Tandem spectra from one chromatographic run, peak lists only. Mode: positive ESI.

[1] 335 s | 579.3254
119.052 (9%), 123.039 (25%), 127.111 (10%), 139.074 (9%), 143.082 (12%), 149.132 (11%), 155.104 (12%), 193.053 (14%), 225.143 (10%), 227.124 (9%), 232.142 (10%), 267.156 (9%), 275.135 (14%), 283.162 (11%), 289.143 (8%), 293.176 (10%), 295.169 (11%), 304.127 (9%), 315.190 (10%), 333.065 (9%), 333.158 (10%), 335.219 (11%), 337.233 (17%), 339.208 (10%), 340.157 (9%), 347.219 (10%), 363.222 (9%), 419.245 (8%), 435.197 (9%), 435.232 (9%), 491.266 (8%), 519.629 (10%), 544.158 (10%), 566.367 (10%), 576.332 (14%), 577.336 (100%)

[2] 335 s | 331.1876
81.069 (5%), 89.062 (7%), 92.058 (5%), 95.082 (5%), 109.099 (5%), 112.046 (6%), 122.095 (6%), 125.094 (7%), 145.107 (6%), 147.117 (9%), 166.085 (5%), 187.077 (5%), 188.981 (7%), 194.167 (6%), 199.133 (8%), 205.081 (5%), 207.073 (7%), 213.167 (5%), 225.015 (9%), 225.090 (6%), 229.044 (9%), 233.150 (6%), 261.109 (6%), 268.225 (8%), 283.228 (6%), 284.168 (7%), 284.213 (5%), 289.146 (14%), 295.216 (7%), 295.267 (7%), 309.080 (7%), 309.156 (6%), 313.182 (6%), 328.806 (5%), 329.200 (9%), 331.191 (100%)

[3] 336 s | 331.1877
75.041 (5%), 81.071 (6%), 95.086 (6%), 97.063 (6%), 97.104 (15%), 145.105 (6%), 151.060 (8%), 154.995 (6%), 161.135 (6%), 162.080 (7%), 179.082 (8%), 183.129 (5%), 203.107 (5%), 213.135 (9%), 213.213 (7%), 215.060 (8%), 218.893 (7%), 235.061 (7%), 242.217 (5%), 249.191 (6%), 251.197 (10%), 259.122 (6%), 269.156 (6%), 271.204 (5%), 285.147 (9%), 288.208 (6%), 295.231 (8%), 296.195 (6%), 304.231 (6%), 311.164 (10%), 311.259 (9%), 311.286 (6%), 313.283 (8%), 322.689 (7%), 329.195 (10%), 331.190 (100%)

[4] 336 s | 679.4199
166.120 (4%), 184.071 (8%), 185.119 (5%), 195.102 (3%), 209.097 (3%), 211.095 (3%), 225.144 (3%), 226.102 (6%), 233.129 (3%), 235.134 (4%), 263.115 (4%), 271.120 (3%), 280.148 (4%), 331.199 (4%), 349.239 (3%), 367.184 (4%), 372.226 (4%), 385.216 (3%), 391.248 (5%), 405.236 (3%), 413.275 (4%), 436.322 (3%), 477.288 (4%), 478.380 (3%), 489.296 (3%), 491.314 (16%), 492.330 (6%), 493.349 (3%), 540.766 (3%), 623.423 (3%), 659.855 (3%), 661.437 (3%), 677.232 (5%), 677.348 (22%), 677.403 (17%), 679.417 (100%)

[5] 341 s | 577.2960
109.103 (21%), 119.085 (19%), 123.075 (16%), 141.069 (18%), 151.094 (16%), 171.099 (18%), 187.093 (23%), 210.098 (17%), 215.147 (15%), 217.165 (22%), 262.120 (16%), 278.135 (23%), 291.100 (21%), 291.164 (19%), 311.217 (16%), 315.174 (20%), 325.672 (17%), 346.279 (19%), 365.238 (20%), 372.191 (18%), 385.183 (32%), 391.252 (17%), 399.241 (21%), 439.268 (16%), 503.317 (16%), 557.326 (16%), 558.285 (18%), 559.282 (100%), 560.276 (33%), 560.322 (17%), 561.386 (17%), 565.686 (16%), 574.299 (16%), 574.343 (17%), 575.312 (81%), 575.428 (16%)

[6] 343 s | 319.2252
91.054 (7%), 99.043 (7%), 99.116 (5%), 107.066 (8%), 123.075 (8%), 127.076 (7%), 137.074 (6%), 143.074 (13%), 151.043 (9%), 159.080 (5%), 177.126 (9%), 184.004 (6%), 185.069 (6%), 189.130 (8%), 195.002 (8%), 203.119 (7%), 206.157 (7%), 217.071 (5%), 224.109 (6%), 233.185 (5%), 237.201 (10%), 239.060 (5%), 253.185 (12%), 254.200 (5%), 256.164 (11%), 260.109 (8%), 272.190 (6%), 273.183 (6%), 274.154 (6%), 276.199 (8%), 301.215 (8%), 303.265 (9%), 312.662 (7%), 317.181 (8%), 317.205 (11%), 319.227 (100%)

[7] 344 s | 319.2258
109.063 (5%), 109.103 (6%), 124.117 (5%), 128.063 (6%), 143.085 (12%), 147.118 (5%), 153.121 (5%), 157.103 (6%), 159.123 (5%), 173.126 (6%), 187.004 (5%), 192.083 (5%), 199.152 (5%), 213.129 (8%), 233.137 (6%), 239.229 (6%), 240.117 (6%), 244.090 (9%), 253.185 (8%), 254.129 (7%), 263.162 (6%), 269.167 (9%), 271.203 (8%), 272.165 (5%), 273.221 (10%), 274.218 (7%), 297.139 (7%), 299.932 (5%), 301.190 (9%), 301.211 (13%), 302.209 (5%), 303.219 (5%), 317.131 (6%), 317.177 (8%), 317.219 (14%), 319.222 (100%)

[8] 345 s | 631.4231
111.115 (9%), 127.111 (12%), 167.106 (11%), 199.141 (10%), 262.226 (9%), 299.176 (10%), 307.192 (10%), 317.177 (55%), 317.209 (13%), 318.180 (17%), 319.224 (37%), 333.149 (14%), 333.198 (23%), 335.190 (100%), 336.204 (23%), 337.236 (26%), 353.197 (42%), 361.227 (9%), 371.224 (11%), 393.271 (9%), 398.913 (9%), 405.225 (10%), 418.286 (9%), 435.239 (9%), 441.295 (9%), 473.737 (9%), 491.350 (9%), 595.409 (32%), 596.406 (16%), 613.375 (9%), 613.411 (27%), 628.423 (9%), 629.327 (20%), 629.372 (15%), 629.408 (23%), 631.418 (45%)

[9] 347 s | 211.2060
83.050 (6%), 95.084 (7%), 109.100 (6%), 143.993 (6%), 148.066 (9%), 156.065 (6%), 165.027 (6%), 166.123 (8%), 179.098 (16%), 185.102 (6%), 190.088 (11%), 194.180 (12%), 199.089 (6%), 209.122 (9%), 211.205 (100%)

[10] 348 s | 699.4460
109.107 (3%), 135.122 (4%), 137.093 (5%), 181.081 (3%), 184.074 (3%), 189.090 (3%), 191.105 (4%), 193.114 (3%), 195.134 (3%), 207.112 (4%), 227.129 (3%), 237.117 (6%), 243.219 (3%), 245.141 (4%), 271.160 (4%), 312.209 (3%), 321.221 (3%), 323.252 (3%), 341.273 (3%), 377.294 (3%), 381.705 (3%), 385.206 (3%), 417.963 (3%), 486.271 (3%), 491.268 (4%), 511.335 (4%), 531.284 (3%), 567.316 (3%), 619.449 (5%), 679.435 (5%), 681.362 (4%), 681.436 (7%), 696.400 (5%), 697.378 (10%), 697.430 (11%), 699.443 (100%)

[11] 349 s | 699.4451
107.053 (5%), 121.096 (7%), 135.040 (5%), 159.079 (4%), 161.094 (6%), 171.139 (4%), 184.072 (7%), 187.115 (5%), 191.108 (5%), 197.106 (4%), 227.131 (15%), 229.151 (4%), 263.127 (5%), 285.108 (5%), 321.241 (5%), 343.187 (4%), 363.243 (5%), 367.252 (7%), 413.210 (4%), 422.322 (5%), 437.411 (5%), 450.240 (6%), 485.311 (5%), 509.231 (4%), 509.343 (5%), 529.374 (7%), 549.122 (4%), 568.266 (6%), 648.431 (5%), 680.449 (5%), 681.477 (5%), 696.372 (8%), 696.445 (18%), 697.343 (13%), 697.431 (28%), 699.442 (100%)

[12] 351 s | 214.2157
88.075 (5%), 102.081 (6%), 112.989 (5%), 115.072 (6%), 116.102 (4%), 116.985 (4%), 127.073 (5%), 128.995 (4%), 132.934 (4%), 145.098 (5%), 160.070 (5%), 177.019 (4%), 177.167 (17%), 192.084 (6%), 203.097 (6%), 214.217 (100%)
